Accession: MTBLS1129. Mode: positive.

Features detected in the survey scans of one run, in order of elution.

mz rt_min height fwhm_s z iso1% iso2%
100.111 3.52 6.7e3 2 - - -
192.940 3.52 4.5e3 3 - - -
216.951 3.52 3.5e3 2 - - -
361.867 3.52 2.9e3 2 - - -
255.942 3.52 1.5e4 8 - - -
241.976 3.52 3.0e3 3 - - -
282.907 3.53 3.8e3 2 - - -
56.966 3.53 3.2e3 154 - - -
218.974 3.53 4.5e3 9 - - -
882.888 3.54 4.1e3 2 - - -
601.912 3.54 3.0e3 2 3 61 -
171.148 3.54 1.5e4 3 - - -
147.034 3.54 5.0e3 40 - - -
544.285 3.54 3.2e3 2 - - -
199.186 3.55 4.9e3 6 - - -
544.033 3.55 4.4e3 3 - - -
724.696 3.55 3.3e3 2 - - -
843.018 3.55 4.9e3 3 - - -
543.775 3.55 3.6e3 2 - - -
219.899 3.55 2.9e3 20 - - -
920.482 3.56 8.5e3 3 2 127 -
920.153 3.56 5.7e3 2 3 173 -
919.898 3.56 5.1e3 2 - - -
636.646 3.56 3.5e3 3 - - -
661.373 3.56 2.8e3 2 - - -
613.995 3.56 9.4e3 3 3 99 -
626.644 3.56 7.1e3 3 3 106 -
286.200 3.56 6.7e3 3 - - -
648.764 3.56 6.2e3 2 2 72 -
635.980 3.56 6.1e3 3 1 28 -
470.240 3.56 5.9e3 2 2 51 -
608.301 3.56 4.7e3 2 3 95 -
843.221 3.56 4.1e3 2 - - -
843.413 3.56 3.0e3 3 - - -
470.488 3.57 5.4e3 3 - - -
621.319 3.57 3.9e3 3 3 108 -
229.142 3.57 3.0e3 6 - - -
457.269 3.58 1.2e4 2 1 31 -
236.999 3.59 5.4e3 18 - - -
293.212 3.60 8.5e3 2 - - -
291.514 3.60 6.3e3 1 - - -
476.907 3.60 5.2e3 2 3 88 -
706.870 3.60 3.9e3 2 2 86 -
714.859 3.60 3.2e3 3 - - -
695.880 3.60 8.4e3 2 2 72 -
260.166 3.60 6.5e3 4 - - -
919.269 3.60 3.6e3 2 - - -
723.714 3.61 9.5e3 2 - - -
890.656 3.61 8.6e3 2 2 93 -
903.882 3.61 6.6e3 2 1 73 -
723.313 3.61 5.6e3 2 - - -
724.109 3.61 4.2e3 2 - - -
720.524 3.61 4.0e3 2 - - -
255.010 3.61 3.5e3 32 - - -
720.310 3.61 3.1e3 2 - - -
894.396 3.61 1.6e4 2 1 83 15
904.388 3.61 1.3e4 2 - - -
904.140 3.61 1.1e4 2 2 83 -
723.512 3.61 8.4e3 2 1 23 -
900.390 3.61 8.3e3 2 - - -
885.162 3.61 7.8e3 3 2 86 -
890.908 3.61 7.7e3 2 2 60 -
900.645 3.61 6.7e3 2 - - -
884.911 3.61 5.7e3 2 2 174 -
866.404 3.61 4.5e3 2 2 67 -
866.654 3.61 4.2e3 2 - - -
720.713 3.61 3.9e3 2 - - -
890.404 3.61 3.8e3 2 - - -
900.889 3.61 3.8e3 2 - - -
606.785 3.61 3.4e3 2 - - -
913.872 3.61 3.2e3 2 - - -
295.048 3.62 4.1e3 3 - - -
607.302 3.62 2.9e3 2 - - -
149.060 3.62 1.5e4 2 - - -
217.104 3.62 5.0e3 3 - - -
646.827 3.63 2.1e4 2 - - -
646.326 3.63 1.6e4 3 1 33 -
862.093 3.63 7.1e3 2 - - -
656.064 3.63 4.2e3 3 - - -
525.249 3.63 2.9e3 3 - - -
861.761 3.63 9.4e3 2 - - -
312.150 3.63 5.2e3 2 - - -
525.051 3.63 4.0e3 2 - - -
862.430 3.63 3.8e3 2 - - -
656.311 3.63 3.3e3 3 - - -
255.945 3.64 1.4e4 4 - - -
362.114 3.64 8.4e3 3 1 20 -
661.320 3.64 4.4e3 3 - - -
234.206 3.64 4.0e3 3 - - -
661.520 3.64 3.9e3 3 - - -
826.637 3.64 3.7e3 2 - - -
256.954 3.64 3.5e3 11 - - -
661.719 3.64 3.4e3 2 - - -
384.097 3.64 3.1e3 2 - - -
236.999 3.65 5.8e3 8 - - -
603.292 3.65 4.3e3 2 - - -
331.206 3.66 7.8e3 2 - - -
126.994 3.66 5.3e3 5 - - -
282.903 3.66 3.9e3 12 - - -
709.348 3.68 1.1e4 3 3 131 -
532.516 3.68 1.1e4 3 - - -
532.268 3.68 1.0e4 3 2 66 -
704.027 3.68 8.1e3 3 3 113 -
718.687 3.68 5.8e3 2 3 129 -
737.397 3.68 4.5e3 3 - - -
718.680 3.68 5.5e3 4 3 137 -
737.576 3.68 3.4e3 3 - - -
533.017 3.68 3.2e3 3 - - -
542.004 3.68 2.9e3 3 - - -
884.876 3.69 3.6e3 3 - - -
737.226 3.69 3.0e3 2 - - -
256.958 3.69 3.2e3 2 - - -
273.955 3.70 4.6e3 10 - - -
257.979 3.71 4.4e3 3 - - -
272.933 3.72 8.8e3 3 - - -
440.259 3.72 3.1e3 5 1 39 -
591.315 3.72 3.3e3 2 - - -
255.945 3.73 1.3e4 4 - - -
337.227 3.74 5.3e3 2 - - -
313.215 3.74 4.7e3 2 - - -
627.230 3.74 3.2e3 2 - - -
311.632 3.74 2.9e3 1 - - -
295.204 3.74 2.9e3 2 - - -
565.262 3.75 6.8e3 2 - - -
177.949 3.75 5.3e3 3 - - -
302.626 3.75 4.2e3 3 - - -
278.024 3.75 3.4e3 8 - - -
633.300 3.75 4.1e3 2 - - -
256.954 3.75 3.6e3 11 - - -
326.083 3.76 4.6e3 2 - - -
761.744 3.77 4.4e3 2 2 71 -
761.917 3.78 5.5e3 3 - - -
914.296 3.78 4.7e3 3 - - -
218.974 3.79 4.1e3 6 - - -
282.903 3.79 4.0e3 2 - - -
385.147 3.79 1.3e4 2 - - -
115.960 3.80 3.8e3 33 - - -
282.907 3.80 4.0e3 3 - - -
90.526 3.81 4.2e3 136 - - -
272.933 3.82 9.2e3 10 - - -
204.173 3.82 5.5e3 3 - - -
257.975 3.82 4.5e3 8 - - -
440.261 3.83 3.9e3 4 - - -
315.175 3.83 4.8e3 4 - - -
282.903 3.83 4.0e3 11 - - -
255.945 3.84 1.3e4 14 - - -
126.990 3.84 5.7e3 21 - - -
315.180 3.84 4.3e3 3 - - -
787.598 3.85 3.5e3 8 - - -
361.199 3.86 3.4e3 2 - - -
389.250 3.86 3.2e3 4 - - -
278.027 3.86 3.0e3 7 - - -
219.896 3.86 3.0e3 6 - - -
393.223 3.86 1.0e4 3 1 22 -
353.231 3.87 1.4e4 3 1 26 -
317.212 3.87 6.8e3 3 - - -
409.189 3.87 4.9e3 3 - - -
782.563 3.87 4.9e3 7 - - -
335.218 3.87 4.4e3 3 - - -
218.151 3.88 5.6e3 2 - - -
273.951 3.88 4.3e3 6 - - -
257.975 3.88 4.2e3 15 - - -
229.142 3.88 3.1e3 2 - - -
218.974 3.88 4.2e3 3 - - -
399.769 3.90 5.0e3 26 - - -
236.999 3.91 5.6e3 19 - - -
219.899 3.92 3.3e3 7 - - -
229.139 3.92 3.0e3 3 - - -
310.200 3.93 4.9e3 2 - - -
272.933 3.94 7.9e3 29 - - -
427.259 3.95 8.3e3 5 1 30 -
785.416 3.95 4.3e3 4 - - -
942.501 3.95 4.0e3 3 - - -
288.218 3.96 3.2e3 1 - - -
761.584 3.96 7.5e3 16 - - -
900.423 3.97 4.8e3 3 - - -
782.566 3.97 7.6e3 7 - - -
126.992 3.97 4.4e3 11 - - -
256.954 3.98 2.8e3 3 - - -
809.582 3.98 3.2e3 4 - - -
760.582 3.99 1.4e4 25 - - -
441.274 3.99 8.5e3 2 1 27 -
883.348 3.99 3.3e3 4 - - -
786.598 3.99 9.1e3 26 1 58 -
316.053 4.01 1.6e4 2 - - -
188.919 4.01 1.4e4 1 - - -
318.877 4.01 1.3e4 2 - - -
231.907 4.01 1.1e4 40 - - -
273.952 4.01 7.3e3 9 - - -
393.222 4.02 3.8e3 4 - - -
218.974 4.02 3.5e3 4 - - -
447.235 4.03 1.7e4 2 - - -
269.153 4.03 8.6e3 2 - - -
172.063 4.03 6.6e3 2 - - -
181.069 4.03 4.7e3 2 - - -
209.131 4.03 4.4e3 2 - - -
412.777 4.03 3.4e3 16 - - -
463.198 4.03 3.4e3 1 - - -
808.586 4.04 3.9e3 2 - - -
414.334 4.04 3.5e3 2 - - -
